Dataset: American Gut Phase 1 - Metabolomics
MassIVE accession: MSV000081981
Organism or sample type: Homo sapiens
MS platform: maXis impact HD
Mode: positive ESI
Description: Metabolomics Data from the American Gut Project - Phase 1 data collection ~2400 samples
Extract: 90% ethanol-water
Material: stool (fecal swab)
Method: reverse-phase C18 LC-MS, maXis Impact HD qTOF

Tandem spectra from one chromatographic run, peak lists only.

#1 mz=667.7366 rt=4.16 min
VS (> 50 %): m/z 133.0854
S (15–50 %): m/z 89.0583	102.0682	117.0923	177.1107	178.1143	188.1045	221.1357	265.1631
M (4–15 %): m/z 80.0565	87.0424	90.0634	124.0766	131.0710	134.0884	146.0684	157.0888	157.1147	166.0892	208.1309	232.1275	279.8460	287.6834	309.1755	310.1715	418.2505	433.7809	532.1277	566.5854	575.6680	589.4056	630.8408	661.3634	664.6933	665.0369	666.0291

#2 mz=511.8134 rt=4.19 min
VS (> 50 %): m/z 89.0593	133.0852
S (15–50 %): m/z 87.0420	124.0797	146.0927	177.1149	199.1278	221.1407
M (4–15 %): m/z 80.0550	91.0696	102.0667	111.0776	121.0390	135.1138	145.9699	155.0968	164.1044	166.0932	167.0692	178.0673	190.1070	195.8420	210.1202	225.0906	225.1921	243.1518	257.1910	259.8937	265.1698	272.8303	291.1254	329.1647	422.2487	428.7055	458.7115	482.2726

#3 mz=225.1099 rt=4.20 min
VS (> 50 %): m/z 225.1074
M (4–15 %): m/z 123.0412	159.0330	159.0959	162.8305	177.9562	179.0891	185.0890	187.0855	200.9772

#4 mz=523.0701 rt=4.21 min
VS (> 50 %): m/z 89.0588	133.0865	177.1116
S (15–50 %): m/z 80.0545	102.0667	124.0808	146.0918	199.1235	210.1145	221.1391
M (4–15 %): m/z 87.0451	113.0592	118.9442	155.0992	164.1056	174.0733	195.0907	232.1319	242.1911	243.1502	247.0899	254.1460	262.1282	310.1931	367.9826	390.8711	403.0084	437.7373	441.2667	458.0135	468.7690	492.5745	505.5836	510.5448	520.2419	521.3062

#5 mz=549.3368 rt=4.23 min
VS (> 50 %): m/z 89.0584	133.0852	177.1122
S (15–50 %): m/z 80.0550	102.0680	103.0406	124.0795	146.0925	166.0898	178.1124	221.1376	254.1474
M (4–15 %): m/z 87.0386	101.0704	134.0880	144.0749	149.0722	175.1029	190.1943	213.1242	214.1233	219.1133	231.1375	236.9150	237.8783	265.1605	291.1457	302.1852	308.1968	309.1742	419.2270	441.9313	494.2643	502.6723	538.0403	547.2964

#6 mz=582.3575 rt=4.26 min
VS (> 50 %): m/z 89.0579	124.0814	133.0843	177.1099
S (15–50 %): m/z 80.0544	110.0726	117.0894	135.1021	144.0752	146.0950	155.0996	166.0920	199.1289	221.1357	232.1290	243.1525	265.1671	309.2037	371.2532	483.9837
M (4–15 %): m/z 87.0425	122.0640	123.0764	134.0849	155.0678	188.1005	196.0860	197.1416	233.1327	282.1485	301.8359	314.1543	376.2063	489.7163	509.2812	578.9701

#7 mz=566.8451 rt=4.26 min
VS (> 50 %): m/z 89.0577	133.0856	177.1106
S (15–50 %): m/z 102.0688	124.0793	155.0990	221.1366
M (4–15 %): m/z 103.0393	117.0886	126.0472	165.1254	168.1092	173.0796	187.1608	199.1204	229.8193	236.1253	243.1491	249.1137	254.1404	257.0643	274.1818	277.8200	327.9868	340.2074	342.2066	369.1691	374.2529	403.1500	418.8860	454.5177	471.3260	539.1332	545.7798	546.2953	549.8884

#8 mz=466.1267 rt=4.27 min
VS (> 50 %): m/z 174.0404	279.0622
S (15–50 %): m/z 86.0968	133.0846	142.0299	177.1102	313.1477	463.2358
M (4–15 %): m/z 89.0583	95.0836	121.0733	124.0810	136.9171	145.0841	146.0882	188.1044	191.0729	207.1736	233.0761	241.0863	251.9246	255.1031	257.9574	277.0184	277.8118	280.0297	280.0669	281.0549	300.1759	304.1587	312.1366	318.2790	370.1896	447.0956	450.3082	466.1253

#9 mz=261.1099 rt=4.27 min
VS (> 50 %): m/z 261.1076
M (4–15 %): m/z 124.0866	136.0711	141.1312	164.0060	254.8143
W (≤ 4 %): m/z 88.0744	145.0500	156.0729	175.0406	218.0962	232.0009

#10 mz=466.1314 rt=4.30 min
VS (> 50 %): m/z 279.0614
S (15–50 %): m/z 174.0364
M (4–15 %): m/z 119.0535	133.0844	157.0728	175.0387	199.1209	208.0169	259.1452	280.0669	281.0577	466.1313
W (≤ 4 %): m/z 89.0604	120.0859	142.0521	145.0293	158.0057	171.0959	178.0197	186.1258	188.0770	205.1600	209.0167	209.1367	229.1432	233.0746	261.1168	283.0535	311.2201	314.1487	320.1227	349.1078	364.0142	371.9676	387.2371	388.2046

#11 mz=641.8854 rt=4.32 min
VS (> 50 %): m/z 89.0593	133.0844	177.1146
S (15–50 %): m/z 87.0428	102.0690	124.0807	155.0959	188.1024	210.1141	265.1672	369.1910	523.3145	638.3747
M (4–15 %): m/z 103.0683	149.0204	166.0909	189.0503	204.7740	213.7940	221.1312	226.0362	243.1609	249.1468	276.1706	287.1758	298.1702	322.2041	330.2065	346.2080	379.2463	415.2790	424.0146	429.2383	459.2351	471.7702	636.1579

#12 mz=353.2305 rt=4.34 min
VS (> 50 %): m/z 353.2262
M (4–15 %): m/z 76.0364	83.0502	111.0429	163.0733	227.0941	235.1266	243.1747	279.1058	287.0955	293.1780	297.1275	300.3693	307.1883	334.2531	337.2083	349.0884	351.1888	351.2267
W (≤ 4 %): m/z 165.0630	174.0858	197.0650	239.1620	267.1030	270.9975	286.1209	286.9208	298.2469	302.9987	335.1677	351.1292

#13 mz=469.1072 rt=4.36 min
VS (> 50 %): m/z 469.1119
S (15–50 %): m/z 279.0598
M (4–15 %): m/z 83.0863	86.0908	90.0632	99.0427	117.0964	133.0856	146.0776	146.9981	155.0800	169.1346	174.0409	175.0409	179.0872	191.9607	199.1243	225.1225	250.2320	253.0396	266.9517	280.0663	280.0941	341.2261	348.1829	374.0379	385.1444	392.0922	441.2374	447.2146	450.1910	450.3449	461.1936	466.1295	466.2029	467.1068

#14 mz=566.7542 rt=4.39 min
VS (> 50 %): m/z 89.0583	124.0818	133.0854	177.1134
S (15–50 %): m/z 134.0891	146.0935	155.1017	166.0902	188.1043
M (4–15 %): m/z 80.0532	102.0639	111.0727	113.0582	131.0719	163.0224	168.0879	168.1076	178.1153	191.7683	199.1199	205.1153	218.0968	221.1366	243.1481	267.9062	279.8350	280.1880	301.8435	315.9105	327.2007	360.1645	375.1985	424.2116	488.1340	547.3427	565.2205

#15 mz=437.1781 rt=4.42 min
VS (> 50 %): m/z 437.1807
S (15–50 %): m/z 175.1122	235.1281	377.1615
M (4–15 %): m/z 110.0711	115.0540	119.0825	147.0855	152.0871	155.1080	157.1031	161.0852	176.1127	193.1276	195.9197	212.9153	215.1335	229.1501	236.1365	237.9238	243.0574	261.1065	265.0737	278.0742	294.1219	295.1521	301.1716	312.1826	317.1325	359.1666	364.9643	365.1368	367.2735	378.1714	398.9737	435.2109

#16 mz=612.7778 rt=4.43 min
VS (> 50 %): m/z 133.0853
S (15–50 %): m/z 89.0584	124.0804	146.0919	168.1091	177.1132	199.1240	265.1677
M (4–15 %): m/z 84.0128	87.0440	102.0680	117.0891	129.1111	134.0882	135.0900	144.0779	155.0961	161.1255	190.1036	210.1180	218.7734	221.1372	222.1004	232.1239	243.1655	254.0697	254.1412	259.0852	274.1783	309.1952	314.6776	353.2170	397.1851	397.2430	537.9348	609.3024

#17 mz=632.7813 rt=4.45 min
VS (> 50 %): m/z 89.0587	102.0677	133.0856	146.0936	177.1123
S (15–50 %): m/z 87.0427	124.0811	190.1186	243.1543	265.1720
M (4–15 %): m/z 80.0549	90.0653	115.0692	134.0860	135.0920	155.0973	166.0918	168.1107	191.7691	199.1235	211.1224	212.1293	221.1428	254.1393	270.8951	279.8307	280.1498	285.8459	379.8114	380.9713	436.1775	440.7780	597.2439	628.3699	629.8520	630.8713

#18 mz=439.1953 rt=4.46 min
VS (> 50 %): m/z 439.1947
S (15–50 %): m/z 437.1653
M (4–15 %): m/z 90.0514	115.0749	119.0884	129.0733	130.0760	135.1151	139.1134	144.0873	151.1221	162.1309	175.1124	177.1119	183.0461	183.1326	199.1174	199.1367	203.0215	209.0857	231.0504	232.1272	234.1627	254.1656	275.1290	296.0855	313.0103	318.7024	319.1536	330.8994	338.2567	340.2434	362.1470	379.1831	406.1295	437.2644

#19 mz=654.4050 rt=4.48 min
VS (> 50 %): m/z 89.0574	133.0865
S (15–50 %): m/z 80.0543	87.0428	102.0667	146.0948	155.0994	168.1070	177.1117	190.1230	193.1098	221.1427
M (4–15 %): m/z 97.9649	117.0889	124.0795	175.0941	188.1032	196.7934	199.1264	235.8135	254.1464	265.1559	283.0597	285.8213	287.1586	303.1424	303.1730	309.1716	318.1984	385.2021	399.0215	405.6856	430.7589	483.2624	526.2848	611.3500

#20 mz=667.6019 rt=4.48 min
VS (> 50 %): m/z 89.0584	133.0872	177.1109
S (15–50 %): m/z 80.0549	102.0664	124.0798	134.0895	146.0935	168.1069	190.1241	199.1242	221.1403	265.1694
M (4–15 %): m/z 87.0478	115.0775	117.0908	118.8955	131.0709	132.9141	171.1122	219.1140	230.1530	243.1551	249.1508	255.8244	256.1783	276.1456	284.1744	302.1730	309.7002	323.8779	368.1521	438.4355	527.7283	579.8173	665.3450

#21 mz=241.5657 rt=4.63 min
VS (> 50 %): m/z 142.0305	190.0332
S (15–50 %): m/z 85.0953	100.0843	142.0742	179.0835	188.0725	219.0472	226.2153
M (4–15 %): m/z 117.0740	119.0207	130.0330	161.0716	166.0154	173.0783	174.0668	175.1116	176.0122	187.0613	187.0956	192.0426	197.8993	208.0421	209.0529	210.9875	211.0874

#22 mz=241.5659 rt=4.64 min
VS (> 50 %): m/z 188.0731	190.0322
S (15–50 %): m/z 101.0054	119.0152	127.0464	142.0688	178.0335	191.0354
M (4–15 %): m/z 79.0518	85.0107	86.0130	90.9989	102.0082	102.0358	115.0191	120.0442	129.0504	132.0762	142.0309	144.0285	144.0659	161.0641	162.0785	173.0790	192.0275	192.0474	204.0500	216.0702	221.1693	224.0193	228.0853	233.0704

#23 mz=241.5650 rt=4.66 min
VS (> 50 %): m/z 142.0691	190.0309
S (15–50 %): m/z 75.0052	101.0033	127.0422	137.0024	173.0730	178.0334	188.0725	191.0347	211.0926	223.1734
M (4–15 %): m/z 85.0091	93.8772	110.0770	120.0441	121.0431	131.0189	141.1028	142.0289	143.0485	144.0607	146.0587	149.1307	159.0106	161.0717	163.0196	175.1250	176.0213	179.1117	182.0187	187.0848	192.0500	196.0636	213.1286	240.0616

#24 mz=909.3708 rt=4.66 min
VS (> 50 %): m/z 909.3735
S (15–50 %): m/z 609.2864	906.4321
M (4–15 %): m/z 87.0439	131.0530	170.1190	177.1116	198.1444	237.0744	255.9605	261.1195	281.1031	305.0896	331.2121	342.0646	385.0966	398.1509	429.1556	432.9236	441.2587	467.1902	508.2642	521.1855	607.2366	610.0135	626.5592	639.1379	697.2748	754.2226	784.4875	869.3915	903.9544	905.3597	905.4016	905.4395	906.9419

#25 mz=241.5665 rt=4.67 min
VS (> 50 %): m/z 142.0680	188.0733	190.0310
S (15–50 %): m/z 101.0069	119.0164	120.0442	173.0733	189.0761
M (4–15 %): m/z 102.0366	112.0193	120.0181	120.0877	137.0053	142.0339	147.0886	148.0193	151.0308	158.9671	174.0710	175.9815	176.0221	178.0312	181.0325	186.0939	187.0694	190.0732	192.0328	193.0791	198.2184	200.1035	202.0526	205.0385	207.0634	211.0906	224.0258	230.2054

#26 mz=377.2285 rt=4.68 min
VS (> 50 %): m/z 377.2300
M (4–15 %): m/z 84.0534	86.0729	93.0701	107.0450	123.0827	129.0672	133.0865	181.1199	219.0966	262.0770	278.8727	319.1483	359.2267	375.2108
W (≤ 4 %): m/z 123.1137	140.9987	145.0471	163.0226	177.0155	197.1892	276.1518	281.1751	299.1423	300.1834	333.0654	342.2481	347.1329	357.0219	359.0371	371.1817

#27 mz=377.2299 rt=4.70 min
VS (> 50 %): m/z 377.2293
M (4–15 %): m/z 93.0692	102.0916	131.0000	151.0798	161.0027	161.1319	177.1304	192.1056	219.0810	239.1602	252.0840	299.1786	311.2117	319.1552	340.2395	357.0634	361.3576	375.1848	375.2540
W (≤ 4 %): m/z 86.0940	99.1155	121.0225	132.0991	171.0113	171.1159	205.0911	219.1316	241.1848	246.9751	257.1332	284.0149	316.3157	328.8414	330.2039	375.1358

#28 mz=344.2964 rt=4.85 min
VS (> 50 %): m/z 240.2319
S (15–50 %): m/z 241.2352
W (≤ 4 %): m/z 109.1021	167.1102	183.1793	187.1437	215.1465	238.1526	242.2403	275.1990	309.2206	321.1364	327.1941	344.2976

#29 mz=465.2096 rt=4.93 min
VS (> 50 %): m/z 465.2141
S (15–50 %): m/z 119.0863	405.1860
M (4–15 %): m/z 104.0415	128.0701	143.0889	149.0661	163.0216	175.1115	188.1178	202.1085	203.1407	205.0761	209.1543	225.1201	246.1187	263.1431	277.0397	279.0910	287.1563	289.2672	302.1302	324.1844	325.1964	327.1865	347.1811	363.2036	383.1144	385.2068	397.9765	401.9798	445.2380	446.2911	461.1583	462.4599	463.2419

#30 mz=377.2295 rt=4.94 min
VS (> 50 %): m/z 377.2291
M (4–15 %): m/z 166.0842	375.3164
W (≤ 4 %): m/z 89.1078	109.1010	110.0704	113.0957	122.0983	129.0977	151.9819	163.1465	179.1400	180.1453	224.9851	226.2179	231.8645	239.1661	252.9640	254.9142	255.1166	256.2296	261.2001	270.2371	278.0067	278.1702	282.1499	287.1083	287.2751	292.2239	301.1630	321.0842	327.2303	330.1694	358.2319

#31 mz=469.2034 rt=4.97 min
VS (> 50 %): m/z 469.2064
S (15–50 %): m/z 409.1885	467.2276
M (4–15 %): m/z 96.0519	102.0568	117.0849	126.0393	133.0844	147.1193	163.1520	181.0128	187.1446	188.0997	213.1439	215.1239	217.8977	221.0189	237.1424	253.9726	289.0191	325.1993	347.1768	349.1579	361.0490	363.2112	387.1738	389.2527	390.0190	403.1550	407.1899	409.2598	417.1804	434.2767	434.3388	441.0151	467.1389

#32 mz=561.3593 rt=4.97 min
VS (> 50 %): m/z 561.3629
M (4–15 %): m/z 93.0682	118.0836	127.0778	133.0759	142.0807	154.0675	155.0685	168.1049	177.1116	178.0699	187.1538	189.1602	199.1235	205.1255	207.1875	208.1232	233.1828	253.1123	288.1465	349.1132	375.1487	380.2254	403.0743	441.2110	446.7317	457.2295	475.1241	501.2690	519.2374	521.4976	532.2755	542.2289	559.2095	559.3173	559.7839

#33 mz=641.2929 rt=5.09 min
VS (> 50 %): m/z 343.1311
S (15–50 %): m/z 344.1310
M (4–15 %): m/z 129.0739	136.9700	175.1331	199.1266	211.1130	221.1387	253.1036	345.1273	355.1567	393.2098	419.0191	464.1929	492.8129	530.2339	586.9879	616.8383	620.8355	630.8759	639.2599
W (≤ 4 %): m/z 89.0598	152.0164	163.1489	222.9708	223.1451	243.1547	249.0515	255.1708	265.1727	313.2785	409.1851	455.2686	520.1824	572.1808	625.0001

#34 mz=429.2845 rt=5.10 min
VS (> 50 %): m/z 429.2858
M (4–15 %): m/z 97.0631	110.1044	119.0810	136.0717	244.9613	250.0128	297.1276	343.2758	354.1839	373.1324	387.0943	387.2356	391.1380	404.9333	413.2871	421.1363	426.1574	427.2631
W (≤ 4 %): m/z 175.0791	249.1792	385.1292

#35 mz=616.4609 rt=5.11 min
VS (> 50 %): m/z 175.1321	212.9125	227.9229	245.9344	246.9211	247.9358	287.9480	321.1437	331.9537	351.9590	393.9695	540.0052	599.4378	616.4663
S (15–50 %): m/z 117.0925	204.9754	225.9311	228.9109	229.9276	232.9146	233.1744	244.9261	271.9309	274.9338	289.9404	290.0072	290.9258	307.9484	309.9475	311.9467	329.9600	349.9758	415.9704	455.9852	538.0007	613.8922

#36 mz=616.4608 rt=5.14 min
VS (> 50 %): m/z 243.9390	245.9364	246.9183	331.9505	540.0079
S (15–50 %): m/z 117.0890	164.9656	168.1104	175.1352	185.9473	210.9193	227.9241	228.9099	229.9212	233.1758	241.9477	244.9254	247.9347	248.9097	265.9429	267.9411	287.9514	289.9504	290.9263	311.9474	329.9571	333.9452	349.9643	393.9662	395.9708	413.9728	455.9905	477.9917	558.0153	613.2716	614.3923

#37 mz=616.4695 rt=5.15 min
VS (> 50 %): m/z 212.9154	227.9244	245.9361	246.9239	289.9434	290.9276	351.9607	393.9703	413.9689	455.9937	475.9971	540.0045	558.0275
S (15–50 %): m/z 117.0924	125.9919	185.9537	214.9971	225.9313	229.9331	232.9249	239.9473	243.9416	244.9262	248.9241	254.9266	267.9474	269.9353	274.9367	287.9462	311.9445	331.9599	352.9402	353.9564	415.9782	477.9911	613.2797

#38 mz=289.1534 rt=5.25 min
VS (> 50 %): m/z 289.1560
M (4–15 %): m/z 85.1012	121.1004	170.0398	171.0529	199.1486	201.8805	212.1180	242.2519	267.2702	273.1596

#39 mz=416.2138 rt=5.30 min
VS (> 50 %): m/z 119.0850
M (4–15 %): m/z 103.0507	120.0877	135.0801	136.0842
W (≤ 4 %): m/z 99.0460	107.0846	147.0639	281.1427	373.1384

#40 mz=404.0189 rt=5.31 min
VS (> 50 %): m/z 302.9708	404.0161
S (15–50 %): m/z 286.0121	303.9770	304.9708	327.2179	358.0172
M (4–15 %): m/z 95.0867	105.0698	119.0153	123.0768	133.1001	147.1197	149.1354	161.1257	189.1596	203.0255	207.0988	207.1732	210.1488	225.1890	236.9926	267.1931	269.1719	269.2075	287.0050	296.0467	306.0988	320.0809	328.1816	355.1939	360.0292	362.0386	391.6572	401.2852	402.3076
